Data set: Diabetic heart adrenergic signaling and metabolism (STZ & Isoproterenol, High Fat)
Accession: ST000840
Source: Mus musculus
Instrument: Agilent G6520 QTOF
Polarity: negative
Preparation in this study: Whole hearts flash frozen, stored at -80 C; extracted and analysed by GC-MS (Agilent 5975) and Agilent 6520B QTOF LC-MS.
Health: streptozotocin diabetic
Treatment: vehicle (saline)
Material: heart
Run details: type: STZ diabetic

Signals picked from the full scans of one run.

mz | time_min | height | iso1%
233.032 | 0.31 | 1.0e3 | -
788.510 | 0.43 | 9.2e2 | -
851.482 | 0.45 | 8.7e2 | -
849.484 | 0.46 | 1.6e3 | -
675.472 | 0.51 | 1.9e3 | -
703.475 | 0.56 | 9.9e2 | -
232.991 | 0.61 | 1.0e3 | -
777.529 | 0.61 | 8.3e2 | -
849.495 | 0.69 | 1.0e3 | -
136.927 | 0.69 | 8.6e2 | -
289.045 | 0.73 | 1.1e3 | -
681.550 | 0.74 | 1.2e3 | -
198.944 | 0.74 | 9.3e2 | -
653.460 | 0.76 | 1.2e3 | -
777.519 | 0.76 | 8.1e2 | -
465.108 | 0.79 | 1.3e3 | -
652.474 | 0.81 | 1.0e3 | -
899.562 | 0.81 | 9.5e2 | -
309.209 | 0.84 | 1.2e3 | -
938.964 | 0.84 | 9.1e2 | -
832.483 | 0.86 | 1.0e3 | -
704.471 | 0.88 | 8.7e2 | -
657.535 | 0.91 | 1.2e3 | -
232.991 | 0.91 | 1.1e3 | -
704.473 | 0.98 | 8.8e2 | -
519.090 | 0.99 | 1.0e3 | -
751.515 | 0.99 | 8.8e2 | 44
837.525 | 1.01 | 8.3e2 | -
702.476 | 1.03 | 8.3e2 | -
913.548 | 1.06 | 9.2e2 | 52
711.912 | 1.08 | 8.7e2 | -
716.497 | 1.09 | 2.0e3 | 50
849.524 | 1.09 | 8.5e2 | -
271.088 | 1.11 | 1.2e3 | -
636.194 | 1.16 | 1.0e3 | -
637.189 | 1.19 | 1.2e3 | -
886.522 | 1.19 | 1.1e3 | -
899.559 | 1.19 | 8.4e2 | -
120.031 | 1.22 | 9.1e2 | -
848.538 | 1.27 | 1.4e3 | -
257.913 | 1.27 | 9.0e2 | -
820.556 | 1.27 | 8.4e2 | -
885.519 | 1.29 | 1.8e3 | -
678.458 | 1.29 | 1.1e3 | -
675.455 | 1.36 | 4.0e3 | 51
825.481 | 1.36 | 1.5e3 | -
289.048 | 1.36 | 8.1e2 | -
146.019 | 1.39 | 9.7e2 | -
702.477 | 1.41 | 1.5e3 | -
826.472 | 1.42 | 1.4e3 | -
657.538 | 1.42 | 1.3e3 | -
699.494 | 1.42 | 1.3e3 | -
637.184 | 1.46 | 9.7e2 | 55
886.523 | 1.46 | 8.7e2 | -
711.916 | 1.47 | 9.6e2 | -
849.547 | 1.47 | 9.1e2 | -
271.085 | 1.47 | 8.3e2 | -
651.548 | 1.47 | 8.2e2 | -
247.036 | 1.49 | 1.0e3 | -
833.480 | 1.49 | 9.9e2 | -
653.482 | 1.52 | 9.0e2 | -
701.472 | 1.54 | 2.6e3 | -
677.458 | 1.54 | 2.3e3 | -
769.522 | 1.56 | 2.3e3 | -
959.942 | 1.56 | 1.8e3 | -
703.473 | 1.56 | 1.4e3 | -
1121.983 | 1.56 | 1.1e3 | -
289.045 | 1.56 | 1.0e3 | -
727.502 | 1.56 | 9.4e2 | -
590.529 | 1.57 | 4.2e3 | 43
824.479 | 1.57 | 2.8e3 | -
309.208 | 1.57 | 2.6e3 | 26
327.218 | 1.57 | 2.1e3 | 33
822.554 | 1.57 | 1.7e3 | -
650.547 | 1.57 | 1.6e3 | -
849.562 | 1.57 | 1.2e3 | -
679.469 | 1.57 | 9.9e2 | -
938.964 | 1.57 | 8.4e2 | -
681.542 | 1.59 | 8.4e2 | -
788.502 | 1.61 | 1.4e3 | 56
462.268 | 1.61 | 8.4e2 | -
445.173 | 1.62 | 1.6e3 | -
204.902 | 1.62 | 1.4e3 | -
138.933 | 1.62 | 1.3e3 | -
275.093 | 1.62 | 1.2e3 | -
122.960 | 1.64 | 4.6e3 | -
828.963 | 1.64 | 9.0e2 | -
180.919 | 1.64 | 8.9e2 | -
162.830 | 1.64 | 8.9e2 | -
339.020 | 1.66 | 2.0e3 | -
515.253 | 1.66 | 1.2e3 | -
208.923 | 1.66 | 9.6e2 | -
345.075 | 1.67 | 4.3e3 | 19
274.037 | 1.67 | 3.3e3 | -
402.123 | 1.67 | 1.2e3 | -
331.084 | 1.67 | 1.2e3 | -
329.077 | 1.67 | 1.1e3 | -
160.832 | 1.67 | 9.5e2 | -
317.083 | 1.67 | 9.1e2 | -
486.230 | 1.67 | 9.1e2 | -
488.245 | 1.67 | 8.7e2 | -
188.929 | 1.69 | 3.1e3 | -
325.009 | 1.69 | 3.0e3 | 23
388.118 | 1.69 | 1.4e3 | -
276.037 | 1.69 | 1.3e3 | -
198.882 | 1.69 | 8.3e2 | -
232.912 | 1.71 | 3.3e3 | -
249.027 | 1.71 | 2.1e3 | -
286.896 | 1.71 | 1.4e3 | -
470.235 | 1.71 | 1.2e3 | -
316.049 | 1.71 | 9.9e2 | -
195.800 | 1.74 | 1.7e3 | -
116.960 | 1.74 | 1.5e3 | -
141.008 | 1.77 | 3.3e3 | -
786.501 | 1.77 | 1.7e3 | 51
487.260 | 1.77 | 1.4e3 | -
887.528 | 1.77 | 8.2e2 | -
825.481 | 1.79 | 1.0e3 | -
199.793 | 1.79 | 8.8e2 | -
197.797 | 1.80 | 2.1e3 | -
467.193 | 1.80 | 1.7e3 | -
535.193 | 1.80 | 1.6e3 | -
469.213 | 1.82 | 1.7e3 | -
468.222 | 1.82 | 1.2e3 | -
529.212 | 1.84 | 2.6e3 | -
313.087 | 1.84 | 2.3e3 | -
585.183 | 1.84 | 1.5e3 | -
561.187 | 1.84 | 1.3e3 | -
485.237 | 1.84 | 1.2e3 | -
587.177 | 1.84 | 8.5e2 | -
486.234 | 1.84 | 8.4e2 | -
529.282 | 1.85 | 2.0e3 | -
563.220 | 1.85 | 1.5e3 | -
562.275 | 1.85 | 1.5e3 | -
561.197 | 1.85 | 1.2e3 | -
449.161 | 1.85 | 1.1e3 | -
591.297 | 1.85 | 1.0e3 | -
547.279 | 1.85 | 9.9e2 | -
432.217 | 1.85 | 8.2e2 | -
796.518 | 1.85 | 8.1e2 | -
629.503 | 1.87 | 4.1e3 | -
517.196 | 1.87 | 4.0e3 | -
528.287 | 1.87 | 3.9e3 | -
577.313 | 1.87 | 3.3e3 | -
494.302 | 1.87 | 3.2e3 | -
575.304 | 1.87 | 3.1e3 | -
459.233 | 1.87 | 3.0e3 | -
495.205 | 1.87 | 3.0e3 | -
503.206 | 1.87 | 2.8e3 | -
551.291 | 1.87 | 2.4e3 | -
493.194 | 1.87 | 2.4e3 | -
600.487 | 1.87 | 2.3e3 | 58
576.305 | 1.87 | 1.9e3 | -
479.196 | 1.87 | 1.5e3 | -
601.300 | 1.87 | 1.3e3 | -
543.292 | 1.87 | 1.2e3 | -
603.938 | 1.87 | 1.1e3 | -
684.282 | 1.87 | 1.0e3 | -
549.202 | 1.87 | 9.9e2 | -
621.294 | 1.87 | 9.7e2 | -
623.301 | 1.87 | 8.9e2 | -
508.238 | 1.89 | 4.6e3 | 43
483.230 | 1.89 | 4.4e3 | 42
504.289 | 1.89 | 3.9e3 | 44
313.083 | 1.89 | 3.1e3 | -
560.307 | 1.89 | 2.2e3 | -
539.197 | 1.89 | 2.1e3 | -
976.533 | 1.89 | 2.0e3 | 67
455.202 | 1.89 | 1.7e3 | -
521.241 | 1.89 | 1.4e3 | -
567.189 | 1.89 | 1.3e3 | -
632.325 | 1.89 | 9.9e2 | -
537.217 | 1.89 | 9.0e2 | -
152.987 | 1.90 | 3.9e3 | -
508.314 | 1.90 | 2.8e3 | 40
431.201 | 1.90 | 2.7e3 | -
612.297 | 1.90 | 2.1e3 | 42
568.316 | 1.90 | 1.9e3 | -
540.294 | 1.90 | 1.8e3 | -
506.300 | 1.90 | 1.8e3 | -
419.264 | 1.90 | 1.8e3 | -
541.332 | 1.90 | 1.6e3 | -
411.243 | 1.90 | 1.4e3 | -
1000.535 | 1.90 | 1.4e3 | 54
541.192 | 1.90 | 1.3e3 | -
468.230 | 1.90 | 1.3e3 | -
465.289 | 1.90 | 1.3e3 | -
564.284 | 1.90 | 1.3e3 | -
597.280 | 1.90 | 1.2e3 | -
522.321 | 1.90 | 1.1e3 | -
990.546 | 1.90 | 1.0e3 | 69
588.255 | 1.90 | 1.0e3 | -
1004.563 | 1.90 | 8.3e2 | -
527.261 | 1.90 | 8.2e2 | -
655.536 | 1.92 | 3.6e3 | -
542.302 | 1.92 | 2.5e3 | -
676.456 | 1.92 | 2.0e3 | -
586.328 | 1.92 | 1.4e3 | -
630.503 | 1.92 | 1.3e3 | -
394.243 | 1.92 | 1.3e3 | -
1097.598 | 1.92 | 1.2e3 | 67
497.215 | 1.92 | 1.2e3 | -
469.225 | 1.92 | 1.2e3 | -
536.256 | 1.92 | 1.1e3 | -
60.013 | 1.92 | 1.0e3 | -
589.252 | 1.92 | 8.6e2 | -
170.019 | 1.94 | 3.0e3 | -
441.249 | 1.94 | 2.9e3 | 30
542.298 | 1.94 | 2.8e3 | -
1048.530 | 1.94 | 2.7e3 | 68
631.317 | 1.94 | 2.3e3 | -
434.222 | 1.94 | 2.3e3 | -
550.291 | 1.94 | 1.9e3 | -
460.238 | 1.94 | 1.8e3 | -
653.476 | 1.94 | 1.8e3 | -
1062.545 | 1.94 | 1.7e3 | 54
479.281 | 1.94 | 1.3e3 | -
1024.533 | 1.94 | 1.3e3 | 54
704.479 | 1.94 | 1.2e3 | -
717.513 | 1.94 | 1.1e3 | -
588.267 | 1.94 | 1.1e3 | -
607.314 | 1.94 | 1.1e3 | -
498.210 | 1.94 | 1.0e3 | -
145.039 | 1.94 | 8.9e2 | -
1123.609 | 1.94 | 8.7e2 | -
357.915 | 1.94 | 8.2e2 | -
596.278 | 1.95 | 2.7e3 | -
581.937 | 1.95 | 2.3e3 | -
574.292 | 1.95 | 2.3e3 | -
326.291 | 1.95 | 1.9e3 | -
289.126 | 1.95 | 1.7e3 | -
1170.600 | 1.95 | 1.4e3 | -
621.304 | 1.95 | 1.2e3 | -
564.519 | 1.95 | 1.1e3 | -
514.284 | 1.95 | 1.1e3 | -
358.240 | 1.95 | 9.8e2 | -
693.945 | 1.95 | 9.0e2 | -
239.150 | 1.95 | 8.9e2 | -
502.274 | 1.95 | 8.7e2 | -
656.533 | 1.97 | 3.6e3 | 45
585.329 | 1.97 | 3.4e3 | -
511.193 | 1.97 | 2.4e3 | -
458.222 | 1.97 | 2.0e3 | -
312.227 | 1.97 | 1.9e3 | -
479.183 | 1.97 | 1.7e3 | -
367.227 | 1.97 | 1.7e3 | -
453.278 | 1.97 | 1.6e3 | -
683.562 | 1.97 | 1.4e3 | -
512.225 | 1.97 | 1.3e3 | -
590.278 | 1.97 | 1.1e3 | -
308.266 | 1.97 | 1.1e3 | -
323.264 | 1.97 | 1.0e3 | -
323.185 | 1.97 | 1.0e3 | -
258.062 | 1.97 | 9.8e2 | -
572.277 | 1.97 | 9.8e2 | -
561.306 | 1.97 | 9.6e2 | -
180.009 | 1.97 | 9.3e2 | -
587.318 | 1.97 | 9.0e2 | -
239.225 | 1.99 | 4.9e3 | 21
727.968 | 1.99 | 4.2e3 | 18
473.202 | 1.99 | 3.4e3 | -
553.187 | 1.99 | 2.6e3 | -
343.210 | 1.99 | 1.7e3 | -
458.217 | 1.99 | 1.7e3 | -
350.289 | 1.99 | 1.2e3 | -
324.276 | 1.99 | 1.1e3 | -
377.245 | 1.99 | 1.1e3 | -
642.319 | 1.99 | 1.1e3 | -
277.048 | 1.99 | 1.1e3 | -
447.181 | 1.99 | 1.0e3 | -
60.989 | 1.99 | 9.5e2 | -
404.270 | 1.99 | 8.7e2 | -
638.266 | 1.99 | 8.6e2 | -
307.248 | 2.00 | 3.1e3 | -
600.295 | 2.00 | 2.6e3 | -
322.260 | 2.00 | 2.3e3 | -
529.288 | 2.00 | 1.9e3 | -
298.260 | 2.00 | 1.9e3 | -
265.098 | 2.00 | 1.8e3 | -
297.230 | 2.00 | 1.2e3 | -
1121.607 | 2.00 | 1.1e3 | -
616.534 | 2.00 | 8.3e2 | -
501.263 | 2.00 | 8.2e2 | -
678.538 | 2.02 | 2.3e3 | -
251.188 | 2.02 | 1.9e3 | -
315.083 | 2.02 | 1.3e3 | -
278.208 | 2.02 | 1.2e3 | -
116.956 | 2.02 | 1.1e3 | -
314.073 | 2.02 | 1.1e3 | -
472.203 | 2.02 | 1.0e3 | -
223.155 | 2.02 | 9.9e2 | -
352.302 | 2.02 | 9.7e2 | -
421.275 | 2.02 | 9.6e2 | -
299.028 | 2.02 | 9.3e2 | -
296.241 | 2.02 | 8.3e2 | -
144.037 | 2.04 | 2.8e3 | -
341.199 | 2.04 | 2.3e3 | -
213.114 | 2.04 | 2.3e3 | -
644.567 | 2.04 | 1.7e3 | -
295.227 | 2.04 | 1.5e3 | -
786.559 | 2.04 | 1.4e3 | -
474.203 | 2.04 | 1.3e3 | -
825.528 | 2.04 | 1.0e3 | -
324.271 | 2.04 | 1.0e3 | -
607.305 | 2.04 | 9.6e2 | -
664.272 | 2.04 | 9.2e2 | -
307.178 | 2.04 | 9.2e2 | -
296.245 | 2.04 | 9.0e2 | -
227.189 | 2.05 | 4.3e3 | 27
295.232 | 2.05 | 1.7e3 | -
345.266 | 2.05 | 1.7e3 | -
1171.597 | 2.05 | 1.3e3 | -
241.198 | 2.05 | 1.2e3 | -
278.117 | 2.05 | 9.3e2 | -
1169.598 | 2.07 | 2.2e3 | -
134.040 | 2.07 | 1.6e3 | -
411.250 | 2.07 | 1.5e3 | -
223.148 | 2.07 | 1.3e3 | -
1145.604 | 2.07 | 1.1e3 | -
590.274 | 2.07 | 9.3e2 | -
646.587 | 2.09 | 2.3e3 | -
269.229 | 2.09 | 1.4e3 | -
620.569 | 2.09 | 1.3e3 | -
166.032 | 2.09 | 9.2e2 | -
373.275 | 2.09 | 8.3e2 | -
599.210 | 2.10 | 3.8e3 | -
287.148 | 2.10 | 3.0e3 | -
168.056 | 2.10 | 2.7e3 | -
793.279 | 2.10 | 1.6e3 | 56
405.278 | 2.10 | 1.5e3 | -
477.323 | 2.10 | 1.5e3 | -
298.032 | 2.10 | 1.2e3 | -
665.489 | 2.10 | 1.1e3 | -
673.231 | 2.10 | 8.4e2 | -
660.237 | 2.12 | 3.7e3 | 36
285.086 | 2.12 | 3.4e3 | -
371.051 | 2.12 | 2.9e3 | 27
149.000 | 2.12 | 2.3e3 | -
473.363 | 2.12 | 2.3e3 | -
332.253 | 2.12 | 2.2e3 | -
359.102 | 2.12 | 2.1e3 | -
263.103 | 2.12 | 2.0e3 | -
123.004 | 2.12 | 1.9e3 | -
240.050 | 2.12 | 1.7e3 | -
578.527 | 2.12 | 1.7e3 | 53
706.601 | 2.12 | 1.6e3 | -
663.266 | 2.12 | 1.3e3 | -
254.206 | 2.12 | 1.1e3 | -
720.193 | 2.12 | 9.0e2 | -
108.989 | 2.14 | 3.1e3 | -
373.043 | 2.14 | 9.4e2 | -
258.062 | 2.15 | 4.9e3 | -
750.518 | 2.15 | 3.8e3 | -
751.525 | 2.15 | 3.0e3 | -
832.476 | 2.15 | 2.8e3 | 49
778.542 | 2.15 | 2.7e3 | -
716.501 | 2.15 | 2.5e3 | -
800.532 | 2.15 | 2.4e3 | 68
898.574 | 2.15 | 1.9e3 | 69
821.573 | 2.15 | 1.6e3 | -
559.306 | 2.15 | 1.6e3 | -
260.060 | 2.15 | 1.5e3 | -
887.535 | 2.15 | 1.2e3 | 66
756.526 | 2.15 | 1.2e3 | -
744.524 | 2.15 | 1.1e3 | -
377.262 | 2.15 | 1.0e3 | -
247.032 | 2.15 | 8.9e2 | -
805.540 | 2.15 | 8.3e2 | -
602.498 | 2.17 | 4.6e3 | -
365.231 | 2.17 | 4.5e3 | 28
587.299 | 2.17 | 4.1e3 | 47
807.585 | 2.17 | 3.8e3 | 58
872.564 | 2.17 | 3.7e3 | 66
421.127 | 2.17 | 3.5e3 | 35
772.557 | 2.17 | 3.5e3 | 53
794.532 | 2.17 | 2.4e3 | -
441.244 | 2.17 | 2.3e3 | -
449.158 | 2.17 | 1.6e3 | -
880.507 | 2.17 | 1.6e3 | -
937.971 | 2.17 | 1.2e3 | -
845.553 | 2.17 | 1.2e3 | -
423.288 | 2.17 | 1.0e3 | -
314.081 | 2.17 | 8.8e2 | -
665.469 | 2.17 | 8.3e2 | -
601.444 | 2.19 | 3.9e3 | -
421.283 | 2.19 | 3.4e3 | -
753.514 | 2.19 | 3.3e3 | 54
419.273 | 2.19 | 3.2e3 | 32
1091.204 | 2.19 | 2.9e3 | 68
277.047 | 2.19 | 2.6e3 | -
1089.205 | 2.19 | 2.2e3 | -
600.494 | 2.19 | 2.0e3 | -
447.305 | 2.19 | 1.7e3 | -
827.545 | 2.19 | 1.7e3 | -
1152.173 | 2.19 | 1.4e3 | 69
667.471 | 2.19 | 1.4e3 | -
943.169 | 2.19 | 1.2e3 | 66
882.512 | 2.19 | 1.1e3 | -
870.547 | 2.19 | 1.1e3 | -
435.303 | 2.19 | 9.1e2 | -
